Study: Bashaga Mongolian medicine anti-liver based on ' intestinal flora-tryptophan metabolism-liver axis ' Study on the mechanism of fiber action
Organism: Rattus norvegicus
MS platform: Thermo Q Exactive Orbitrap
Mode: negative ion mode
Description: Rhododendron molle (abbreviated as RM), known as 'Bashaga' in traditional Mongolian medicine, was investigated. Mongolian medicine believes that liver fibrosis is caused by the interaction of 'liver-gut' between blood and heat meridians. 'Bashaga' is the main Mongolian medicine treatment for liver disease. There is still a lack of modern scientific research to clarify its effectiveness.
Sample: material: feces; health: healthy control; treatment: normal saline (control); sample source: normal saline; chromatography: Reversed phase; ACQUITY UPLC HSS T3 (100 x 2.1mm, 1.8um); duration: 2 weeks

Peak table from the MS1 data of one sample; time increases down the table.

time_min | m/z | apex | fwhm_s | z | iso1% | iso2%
0.27 | 197.940 | 2.1e4 | 20 | - | - | -
0.27 | 228.879 | 1.8e4 | 9 | - | - | -
0.27 | 470.776 | 1.8e4 | 17 | - | - | -
0.30 | 365.849 | 8.8e3 | 13 | - | - | -
0.34 | 239.867 | 2.0e4 | 19 | - | - | -
0.34 | 200.850 | 1.6e4 | 17 | - | - | -
0.38 | 132.899 | 1.8e4 | 19 | - | - | -
0.38 | 179.882 | 1.0e4 | 22 | - | - | -
0.41 | 437.814 | 1.6e4 | 22 | - | - | -
0.41 | 304.887 | 1.6e4 | 24 | - | - | -
0.41 | 186.863 | 1.3e4 | 13 | - | - | -
0.45 | 121.903 | 1.4e4 | 13 | - | - | -
0.49 | 115.039 | 1.8e4 | 26 | - | - | -
0.52 | 160.867 | 1.9e4 | 30 | - | - | -
0.52 | 201.879 | 1.0e4 | 15 | - | - | -
0.56 | 350.783 | 2.0e4 | 15 | - | - | -
0.56 | 126.880 | 1.8e4 | 43 | - | - | -
0.56 | 296.810 | 1.8e4 | 24 | - | - | -
0.59 | 212.884 | 1.7e4 | 15 | - | - | -
0.63 | 102.947 | 1.1e5 | 58 | - | - | -
0.67 | 233.910 | 2.3e4 | 43 | - | - | -
0.67 | 116.894 | 1.9e4 | 28 | - | - | -
0.67 | 132.899 | 1.2e4 | 17 | - | - | -
0.70 | 224.861 | 3.3e4 | 20 | - | - | -
0.70 | 253.849 | 2.1e4 | 15 | - | - | -
0.70 | 227.795 | 2.0e4 | 19 | - | - | -
0.70 | 182.896 | 1.9e4 | 24 | - | - | -
0.70 | 292.909 | 1.2e4 | 15 | - | - | -
0.70 | 251.839 | 1.2e4 | 22 | - | - | -
0.74 | 136.909 | 5.7e4 | 30 | - | - | -
0.74 | 316.779 | 3.7e4 | 35 | - | - | -
0.74 | 385.740 | 2.5e4 | 26 | - | - | -
0.74 | 327.855 | 2.3e4 | 17 | - | - | -
0.74 | 285.815 | 1.8e4 | 20 | - | - | -
0.74 | 206.839 | 1.7e4 | 15 | - | - | -
0.74 | 375.830 | 1.7e4 | 39 | - | - | -
0.74 | 174.933 | 1.6e4 | 28 | - | - | -
0.74 | 135.044 | 1.5e4 | 26 | - | - | -
0.74 | 210.820 | 9.2e3 | 11 | - | - | -
0.77 | 232.916 | 2.4e4 | 33 | - | - | -
0.77 | 310.864 | 2.0e4 | 26 | - | - | -
0.77 | 267.848 | 1.8e4 | 20 | - | - | -
0.77 | 215.886 | 1.7e4 | 11 | - | - | -
0.77 | 534.765 | 1.7e4 | 43 | - | - | -
0.77 | 169.907 | 1.6e4 | 22 | - | - | -
0.77 | 307.844 | 1.5e4 | 30 | - | - | -
0.77 | 375.843 | 1.5e4 | 11 | - | - | -
0.77 | 241.758 | 1.3e4 | 15 | - | - | -
0.77 | 241.851 | 1.2e4 | 22 | - | - | -
0.77 | 472.776 | 1.1e4 | 22 | - | - | -
0.81 | 393.796 | 6.7e4 | 48 | - | - | -
0.81 | 362.784 | 2.0e4 | 30 | - | - | -
0.81 | 168.889 | 1.3e4 | 19 | - | - | -
0.81 | 447.814 | 9.7e3 | 13 | - | - | -
0.85 | 216.880 | 7.7e4 | 54 | - | - | -
0.85 | 245.903 | 5.0e4 | 52 | - | - | -
0.85 | 243.912 | 2.0e4 | 15 | - | - | -
0.85 | 244.903 | 2.0e4 | 43 | - | - | -
0.85 | 159.886 | 2.0e4 | 13 | - | - | -
0.85 | 321.872 | 1.6e4 | 15 | - | - | -
0.85 | 138.019 | 1.6e4 | 13 | - | - | -
0.85 | 364.783 | 1.6e4 | 30 | - | - | -
0.85 | 420.841 | 1.6e4 | 28 | - | - | -
0.85 | 297.859 | 8.3e3 | 15 | - | - | -
0.88 | 420.814 | 4.4e4 | 50 | - | - | -
0.88 | 144.942 | 3.9e4 | 52 | - | - | -
0.88 | 261.775 | 7.7e3 | 15 | - | - | -
0.95 | 292.896 | 2.8e5 | 8 | - | - | -
0.99 | 230.908 | 2.3e5 | 15 | - | - | -
0.99 | 184.903 | 1.7e5 | 15 | - | - | -
0.99 | 148.968 | 1.6e5 | 8 | - | - | -
0.99 | 277.903 | 1.3e5 | 8 | - | - | -
0.99 | 300.954 | 1.2e5 | 8 | - | - | -
0.99 | 300.881 | 1.2e5 | 8 | - | - | -
0.99 | 308.905 | 1.1e5 | 13 | - | - | -
0.99 | 391.884 | 9.7e4 | 8 | - | - | -
1.02 | 304.915 | 4.4e5 | 10 | - | - | -
1.02 | 164.963 | 4.3e5 | 8 | - | - | -
1.02 | 304.908 | 4.3e5 | 10 | - | - | -
1.02 | 270.943 | 4.2e5 | 8 | - | - | -
1.02 | 375.935 | 4.1e5 | 8 | - | - | -
1.02 | 234.935 | 4.1e5 | 8 | - | - | -
1.02 | 148.949 | 4.1e5 | 13 | - | - | -
1.02 | 298.884 | 4.0e5 | 8 | - | - | -
1.02 | 322.917 | 3.9e5 | 8 | - | - | -
1.02 | 490.916 | 3.4e5 | 8 | - | - | -
1.02 | 147.973 | 3.1e5 | 13 | - | - | -
1.02 | 458.870 | 3.0e5 | 8 | - | - | -
1.02 | 321.898 | 2.5e5 | 8 | - | - | -
1.02 | 378.907 | 2.4e5 | 8 | - | - | -
1.02 | 278.907 | 2.3e5 | 8 | - | - | -
1.02 | 280.921 | 2.2e5 | 8 | - | - | -
1.02 | 344.889 | 2.1e5 | 10 | - | - | -
1.02 | 316.894 | 2.1e5 | 8 | - | - | -
1.02 | 384.924 | 2.1e5 | 8 | - | - | -
1.02 | 503.867 | 2.1e5 | 8 | - | - | -
1.02 | 435.882 | 1.9e5 | 8 | - | - | -
1.02 | 228.969 | 1.9e5 | 13 | - | - | -
1.02 | 278.915 | 1.8e5 | 8 | - | - | -
1.02 | 131.977 | 1.8e5 | 8 | - | - | -
